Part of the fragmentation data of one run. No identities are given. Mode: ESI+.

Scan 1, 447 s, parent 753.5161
376.2444 524
377.2479 999
378.2446 565

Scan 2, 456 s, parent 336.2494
252.1505 172
308.2194 34
318.2091 999
319.2307 33

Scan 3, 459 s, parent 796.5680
398.4269 457
399.2685 999
421.4150 441
579.4608 382
589.5707 567
625.0434 616
663.5502 478
699.4431 378
711.1676 371
717.7140 420
751.9102 499
761.8005 733
770.6116 405
778.7610 431

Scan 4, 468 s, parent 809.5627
313.2425 286
379.6826 333
434.3604 999
497.4547 450
509.2578 389
531.4143 362
571.5070 651
696.3564 251
725.3298 968
746.7723 275
747.7543 321
765.3099 308
777.8669 296
791.4705 525

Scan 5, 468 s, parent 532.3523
156.1381 33
157.1333 37
319.1086 36
375.1713 999
431.2335 614
487.2959 180

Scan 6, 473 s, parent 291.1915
149.0024 175
179.0377 79
209.0956 999
218.1517 109
231.2065 113
233.1393 82
235.1948 73
245.2081 150
255.1926 96
257.2439 97
263.2483 148
273.1694 619
274.2421 718
275.1769 345

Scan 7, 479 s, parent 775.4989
398.2405 631
399.2439 999
400.2470 591

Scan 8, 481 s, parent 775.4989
398.2817 574
399.2748 999
400.2843 628

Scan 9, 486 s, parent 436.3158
165.0072 37
283.3401 39
322.8020 99
323.8571 50
324.9420 148
351.2357 46
376.3438 226
377.3334 999
378.2959 229
379.2303 74
391.4226 138
393.2590 60
418.2145 215
419.3200 135

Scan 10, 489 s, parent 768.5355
358.2201 99
376.3451 233
393.3757 999
585.1117 47
611.6384 46
626.4470 20
706.5498 135
725.2423 27
751.6627 371

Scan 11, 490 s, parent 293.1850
209.1132 999
210.0680 387
211.1808 65
219.1281 40
247.2155 40
257.2969 56
275.1784 442
276.1761 105

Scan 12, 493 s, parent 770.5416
305.8038 379
337.3462 448
362.2861 442
393.4207 327
465.4847 358
630.1331 438
671.7657 346
692.0444 509
708.3617 433
727.3057 538
747.3245 387
752.3782 999
753.2712 528
754.0073 319

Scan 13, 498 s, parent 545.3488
169.0798 291
170.0686 453
283.1407 197
323.3473 211
358.1940 190
376.2909 967
413.3226 237
429.3039 231
458.9898 423
485.3484 999
487.3678 243
500.2878 219
527.3651 413
528.3654 479

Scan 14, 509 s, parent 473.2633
258.2539 147
365.2207 144
374.4492 224
376.3406 197
388.2682 151
414.3582 148
415.3753 224
417.3257 945
419.7538 147
437.2414 231
443.3738 372
455.3700 999
456.3264 544
464.3634 199

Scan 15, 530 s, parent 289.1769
106.0145 230
149.0756 157
161.1024 86
163.0079 74
177.0791 76
191.0627 98
229.1388 121
233.1275 133
243.1666 145
245.1925 69
261.2346 179
271.1320 999
272.1527 75
273.1984 79

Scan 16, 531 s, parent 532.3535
319.1087 39
375.1713 999
431.2333 892
487.2963 309
532.3521 60

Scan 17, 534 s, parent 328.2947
149.0518 228
150.0636 105
174.9529 137
205.1117 448
206.1120 427
240.2395 130
251.0223 391
252.0654 235
253.0399 528
283.2934 184
292.3138 110
310.1831 851
311.2207 999
328.2899 721

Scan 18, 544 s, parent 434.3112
164.9360 118
321.0947 293
322.1148 140
323.0206 501
324.9764 109
360.7596 84
376.2280 414
377.2312 102
378.2064 286
388.2051 257
389.2220 999
390.3238 382
416.3599 735
417.3694 536

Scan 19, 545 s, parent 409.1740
140.0837 81
287.1879 72
308.2990 63
309.2038 135
321.2090 66
327.2236 56
336.2319 69
349.2671 108
363.3446 64
373.3215 64
391.1797 682
392.2880 471
393.0486 124
394.3312 999

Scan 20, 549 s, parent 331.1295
83.0374 95
100.9794 32
174.9856 615
181.0622 63
209.2137 28
227.0023 92
231.0407 349
253.0694 68
255.1155 40
271.2399 58
275.0551 999
276.0083 65
313.2108 216
314.2397 49

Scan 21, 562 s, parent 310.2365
113.0959 110
135.1164 62
149.0957 77
163.1107 95
165.1276 76
189.0863 96
223.1325 67
247.2051 374
265.2159 161
275.1998 552
278.2469 85
292.2245 136
293.2105 999
310.2348 839

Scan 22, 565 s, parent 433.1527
159.0608 27
215.0441 109
223.0114 89
244.9425 136
279.0637 277
280.1447 22
320.9820 355
322.9981 36
335.1499 105
377.1057 999
378.1307 51
387.2093 74
388.1972 221
415.3077 35

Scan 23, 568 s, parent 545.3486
197.1366 135
257.1690 133
397.4233 189
413.4091 384
429.4792 273
455.4193 202
485.4664 999
486.2654 156
487.5136 317
498.6806 174
501.3942 200
510.3447 342
527.3895 670
528.4874 426

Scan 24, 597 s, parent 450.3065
364.9960 80
376.3568 30
377.2836 63
387.2690 27
390.3452 32
392.2544 999
393.2724 88
394.0903 256
394.9715 37
405.3638 46
420.2551 27
432.3575 143
433.4091 112
444.2702 28

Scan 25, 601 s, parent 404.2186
233.1092 391
291.3588 187
319.0889 140
320.2131 207
332.2991 250
341.2336 213
345.2307 213
358.3707 265
359.2548 146
369.0767 134
372.3244 143
376.4017 206
386.2793 999
387.2934 834

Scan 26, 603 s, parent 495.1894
313.2584 23
369.1815 146
439.1590 999
440.1399 39

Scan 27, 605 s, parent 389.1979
190.1541 62
221.0992 70
222.0998 71
230.0286 53
232.8472 82
298.9495 59
304.1651 95
305.1680 445
309.1461 56
332.1331 373
333.1356 999

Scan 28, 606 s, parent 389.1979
221.0370 85
222.1750 116
304.0496 244
305.1509 731
306.1854 999
307.2431 81
329.2456 94
332.1608 221
333.1425 779
343.2546 97
345.2303 65
371.3265 404
372.3153 76
380.3452 155

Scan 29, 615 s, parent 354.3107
103.0034 999
167.2075 51
175.0459 693
194.1274 59
217.0948 54
233.1414 120
255.2246 118
267.0294 56
269.2065 113
284.9719 55
312.3015 81
318.2760 113
336.1966 615
337.2569 586

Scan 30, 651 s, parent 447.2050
99.0083 23
140.9906 58
273.1617 20
289.0635 97
297.1262 29
353.1610 668
354.2489 44
391.1141 999
392.1340 54
403.2381 30
429.2162 48
430.4884 25
431.2491 51

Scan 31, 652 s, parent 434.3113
320.9847 171
322.9490 333
332.2145 142
350.2796 999
351.3561 100
371.3295 264
374.0262 90
376.3053 198
378.2280 93
389.3796 306
392.3960 82
416.2685 314
417.2600 326
425.4238 217

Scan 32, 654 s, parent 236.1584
114.0163 53
135.0289 98
136.0151 167
163.1071 285
176.1209 50
177.1243 61
179.1764 46
180.1121 46
181.1692 379
194.9822 999
198.1395 811
201.1905 208
218.1551 396
219.1095 437

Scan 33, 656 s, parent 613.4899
318.3121 999
356.1206 170
357.1391 477
358.1805 346
474.4557 280
523.3818 119
553.4866 208
555.0938 251
568.3250 245
570.4087 213
595.5548 371
596.5296 335
597.8599 119
604.9128 326

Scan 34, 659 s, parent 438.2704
128.9533 75
142.9477 270
170.1493 51
295.3599 49
308.1955 213
309.1996 669
318.2399 383
356.1874 107
374.2421 48
375.2462 604
377.0423 52
392.2506 105
393.2568 999
427.0787 42

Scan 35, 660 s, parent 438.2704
318.2831 257
392.3138 102
393.3357 717
420.3560 91
421.2747 999

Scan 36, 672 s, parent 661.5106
474.4211 135
522.4243 999
549.5125 76
587.5173 61
643.5873 703

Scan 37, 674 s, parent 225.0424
105.0104 553
109.1266 84
113.0064 154
137.0210 180
141.0658 86
151.0556 238
155.1199 99
165.1523 92
169.2145 113
179.2080 201
189.2238 232
207.1439 999
208.1904 171
209.0522 320

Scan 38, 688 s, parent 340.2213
216.1113 159
219.0625 128
228.1777 101
230.1588 51
240.2000 78
263.2374 116
268.2923 45
280.2474 399
295.2335 69
298.3152 58
304.2463 45
322.2442 999
323.3298 349
338.1698 590

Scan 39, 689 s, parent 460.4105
140.1432 366
144.9715 15
164.9204 143
165.0310 184
209.1504 29
241.0611 35
297.1251 58
321.2751 162
347.2917 84
348.2866 292
353.1873 277
391.4599 16
405.1580 60
460.4116 999

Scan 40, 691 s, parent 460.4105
140.1050 86
164.9513 142
321.3497 263
347.3947 58
348.3330 999
349.3914 163
353.2588 171
379.2241 36
397.2266 41
403.1980 44
405.2382 260
415.2545 46
442.2891 155
443.3947 84

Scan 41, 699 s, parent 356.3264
234.2253 92
251.1682 92
269.1317 101
293.3086 87
298.3304 88
299.2395 101
311.3222 254
318.3011 134
320.2266 98
321.2176 89
338.2524 999
339.3480 193
340.1146 82
354.2774 89

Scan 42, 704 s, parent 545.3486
206.9412 82
248.9375 114
251.0972 122
335.3390 121
425.2044 91
440.0193 93
460.2725 160
482.3352 71
487.5442 242
488.4861 173
499.5526 68
510.2860 245
527.3598 635
528.3349 999

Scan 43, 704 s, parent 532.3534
319.1087 38
375.1713 999
431.2334 819
487.2961 294
532.3545 48

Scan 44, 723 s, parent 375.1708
263.0462 263
319.1085 999
375.1713 986

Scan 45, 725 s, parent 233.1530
111.0882 48
123.1396 105
135.0076 999
137.1694 36
149.0399 413
163.0830 186
175.0766 157
177.1523 307
187.1508 68
189.0760 62
191.2466 79
205.1796 145
215.1336 774
233.1496 764

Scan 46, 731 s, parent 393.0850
151.0157 23
163.0152 57
207.1123 26
239.0465 39
307.1842 52
308.1969 316
309.1999 260
337.0232 967
374.2430 112
375.2463 134
393.0857 999

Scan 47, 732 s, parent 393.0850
290.2140 23
291.2473 29
307.1522 21
308.1937 127
309.1760 124
337.0054 725
338.0762 26
374.2735 362
375.2631 999
376.2533 644

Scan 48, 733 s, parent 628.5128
140.0665 58
474.4789 38
489.3800 280
490.4112 45
515.4465 56
516.4172 999
517.4802 151
611.4483 34
628.5085 220

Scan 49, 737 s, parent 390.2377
223.1170 38
306.2312 999
307.2103 184
362.3010 47

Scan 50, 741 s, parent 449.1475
313.2431 51
361.3390 26
365.2993 22
376.2198 34
386.3823 28
389.2218 23
391.3399 90
393.0649 999
403.3227 41
404.3116 52
405.2960 53
413.4792 24
431.3947 138
432.3857 241

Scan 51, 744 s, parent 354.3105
102.8916 34
103.0750 594
127.0753 28
134.1599 27
163.1334 42
170.8578 32
180.1570 29
190.8497 31
250.8440 32
266.9971 70
285.0085 122
318.2395 999
323.9460 29
336.2890 46

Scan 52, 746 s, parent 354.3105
102.9835 345
171.1609 35
175.1359 233
233.0226 235
253.0283 36
255.1987 62
271.3227 34
280.2336 40
309.2627 54
318.2416 999
319.2640 46
322.2263 37
336.2280 348
337.2967 286

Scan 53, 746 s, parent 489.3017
140.1434 47
319.1077 51
320.1108 144
321.1146 131
375.1728 90
376.1745 667
376.2835 27
377.1775 999
432.2334 34
433.2397 216

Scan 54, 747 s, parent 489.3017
376.2097 68
377.1964 116
431.3153 40
432.3153 313
433.3094 999
471.4332 26

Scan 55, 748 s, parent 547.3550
229.0449 34
249.9235 80
251.2068 39
325.1752 36
470.9284 54
484.3820 52
487.2914 999
488.0468 102
502.1992 34
503.0301 57
512.5968 50
529.3079 180
530.5054 149
547.3578 509

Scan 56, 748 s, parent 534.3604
320.1122 72
321.1141 33
375.1714 184
376.1743 867
377.1775 999
431.2331 45
432.2373 357
433.2395 831
475.9373 21
488.3024 29
489.3025 313
534.3563 36

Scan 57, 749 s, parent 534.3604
432.3365 76
433.3083 179
488.3924 184
489.3640 999

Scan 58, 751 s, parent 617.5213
140.0998 60
377.3508 49
437.2111 80
506.5053 63
512.0059 72
518.3132 61
532.2650 999
533.1686 160
545.4605 122
559.4814 414
599.1860 108
600.3555 192
606.1986 107
608.9999 240

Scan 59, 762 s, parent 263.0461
95.0305 63
109.0535 71
121.0469 52
123.0199 74
135.0099 61
137.1357 42
149.0558 85
151.0518 55
161.0671 38
163.0691 82
165.0721 83
175.0896 51
189.0887 42
245.2314 999

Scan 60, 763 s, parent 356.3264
233.1620 624
234.1270 595
235.0022 222
282.1259 179
283.1957 222
284.2586 132
293.2251 286
310.2459 362
311.2643 178
315.1296 131
318.3347 999
320.3326 314
338.3515 977
339.4052 348

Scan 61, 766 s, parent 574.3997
384.4532 239
431.3879 222
435.3666 258
444.4418 391
460.7723 204
487.3773 659
490.5545 342
500.5793 444
518.4629 312
537.6959 270
539.4357 436
556.5285 918
557.5282 999
560.7858 214

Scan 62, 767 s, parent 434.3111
210.9468 201
314.8224 154
321.0491 372
322.0223 178
322.9116 263
324.9982 229
349.2423 143
373.3242 160
376.2542 514
377.4082 428
378.2631 999
399.2762 153
416.3706 627
417.3724 403

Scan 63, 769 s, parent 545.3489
253.1789 313
279.1972 478
300.9436 836
357.2615 243
404.8589 288
439.4814 999
440.4226 243
456.3252 367
471.8128 462
484.4576 374
485.3483 369
489.2287 363
527.6401 678
536.3574 554

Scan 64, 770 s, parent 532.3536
319.1092 101
320.1123 123
375.1715 496
376.1747 999
431.2330 84
432.2372 316
488.3021 51

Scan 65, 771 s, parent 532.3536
431.3105 64
432.2629 182
487.3940 175
488.3239 999

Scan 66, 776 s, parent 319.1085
263.0464 999
319.1088 643

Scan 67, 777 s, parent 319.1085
263.0090 999

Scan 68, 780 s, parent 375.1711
263.0465 256
319.1089 999
375.1717 985

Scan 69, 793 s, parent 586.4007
195.0296 488
252.1301 155
387.2773 213
392.2922 187
474.3557 218
487.3098 999
523.4619 247
524.3141 176
525.9313 187
527.1638 357
541.6938 183
547.4003 227
568.7518 573
569.4589 883

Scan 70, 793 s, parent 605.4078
95.0851 999
97.1006 637
109.1004 953
111.1160 383
121.1009 279
232.8014 275
265.2535 690
267.2632 337
336.7532 292

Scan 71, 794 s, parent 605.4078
265.2755 35
267.2375 21
509.3323 29
545.4813 43
546.4243 192
547.3819 999
587.5526 35
588.4777 25

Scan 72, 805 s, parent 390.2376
223.0492 38
306.1616 999
307.1225 176
362.2084 57
390.2430 451

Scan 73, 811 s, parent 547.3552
164.9179 53
250.0181 80
392.2604 50
405.4724 41
465.3707 57
473.4865 48
487.3213 999
488.3244 130
489.4202 65
502.4640 44
529.4322 126
530.3815 118
538.3197 200
539.2814 95

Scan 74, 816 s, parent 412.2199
257.0887 28
313.1519 205
328.1632 21
355.1497 999
356.1574 797
369.2136 37
412.2197 741

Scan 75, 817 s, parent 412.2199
313.1209 77
355.1585 297
356.1599 999
357.1382 132
369.2321 119
370.3573 20
394.2575 26
395.3425 26

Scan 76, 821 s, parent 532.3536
319.1089 37
375.1714 999
431.2337 870
487.2964 298
532.3546 61

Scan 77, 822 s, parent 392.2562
306.1805 196
307.1841 493
308.1861 999
309.1690 24
364.2509 21
374.2429 94

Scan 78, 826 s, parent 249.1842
109.0645 62
135.0604 130
151.0306 68
161.1822 57
165.0715 76
175.1249 137
177.1479 61
179.0822 165
189.2291 47
191.2407 67
193.1080 581
203.1761 57
231.1757 999
232.2122 79

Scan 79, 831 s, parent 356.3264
109.0990 241
115.8591 233
141.0330 247
146.8706 240
149.0592 816
150.0633 425
157.8704 225
233.1172 546
234.1195 875
234.1945 252
236.9456 236
286.0094 291
318.2368 345
320.2535 999

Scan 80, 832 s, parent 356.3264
233.1101 179
234.1461 359
235.1943 157
255.2974 128
283.2926 264
284.2970 350
300.2355 182
311.2392 213
313.2083 168
318.2722 177
320.3529 438
328.2535 159
338.3306 999
339.2058 554

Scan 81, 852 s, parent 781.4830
343.1990 214
390.3800 999
407.2531 141
450.0769 148
660.4575 154
678.6344 149
680.2051 318
684.6303 155
696.2297 164
723.7922 147
738.5739 176
745.5876 255
763.3395 448
764.5322 455

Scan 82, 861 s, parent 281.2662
165.0790 24
166.1705 23
171.0728 21
197.1217 22
223.2073 27
225.2042 21
245.2987 65
246.1959 387
247.1528 39
263.2076 234
264.2221 999
265.2809 72

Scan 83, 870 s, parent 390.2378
223.0428 40
306.1679 999
307.1357 166
362.2416 53
390.2321 449

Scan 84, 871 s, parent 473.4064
248.1570 84
267.0245 107
351.3033 117
371.0475 89
389.0866 132
413.0513 96
417.3214 999
418.2540 234
431.2878 709
437.2939 93
445.2577 91
455.3983 370
456.2836 283
457.2893 152

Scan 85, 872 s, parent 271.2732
123.1161 640
187.1174 616
205.0455 551
215.1428 999

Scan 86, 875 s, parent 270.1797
111.0911 90
123.0698 118
127.1023 108
137.0332 61
158.0038 112
207.1272 138
224.0963 55
225.1154 100
226.2305 104
234.2843 198
235.1647 309
242.2003 119
252.1628 999
253.1781 678

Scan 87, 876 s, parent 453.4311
226.2430 456
227.1662 999
228.2445 686
312.2718 318
337.2906 63
351.2930 79
369.3101 85
371.2143 64
393.2462 90
407.3467 70
410.1906 80
417.3963 72
435.3886 553
436.2938 291

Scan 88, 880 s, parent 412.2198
164.9202 40
257.0891 39
313.1519 194
355.1498 999
356.1576 762
369.2148 42
412.2198 741

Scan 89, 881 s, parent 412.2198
313.1776 92
355.1366 366
356.1519 999
357.2572 85
369.1941 133
394.2858 25
395.2904 46

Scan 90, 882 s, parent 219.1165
91.0902 999
121.0860 55
135.0378 233
141.0050 406
145.1279 53
149.0237 122
159.1361 54
161.1518 51
162.1148 41
163.1352 125
177.0845 111
178.0614 123
191.1490 155
201.1661 321

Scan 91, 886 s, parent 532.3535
319.1090 49
375.1713 999
431.2335 875
487.2963 316
532.3534 57

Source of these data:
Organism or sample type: Homo sapiens
Acquired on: LTQ Orbitrap Velos
Study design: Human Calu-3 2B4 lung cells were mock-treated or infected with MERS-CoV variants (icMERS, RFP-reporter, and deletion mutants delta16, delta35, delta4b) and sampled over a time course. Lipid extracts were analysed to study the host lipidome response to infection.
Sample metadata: material: Calu-3 2B4 cells; method: lipidomics, positive mode; time: 12 hours; treatment: MERS-CoV delta16 mutant infection
Data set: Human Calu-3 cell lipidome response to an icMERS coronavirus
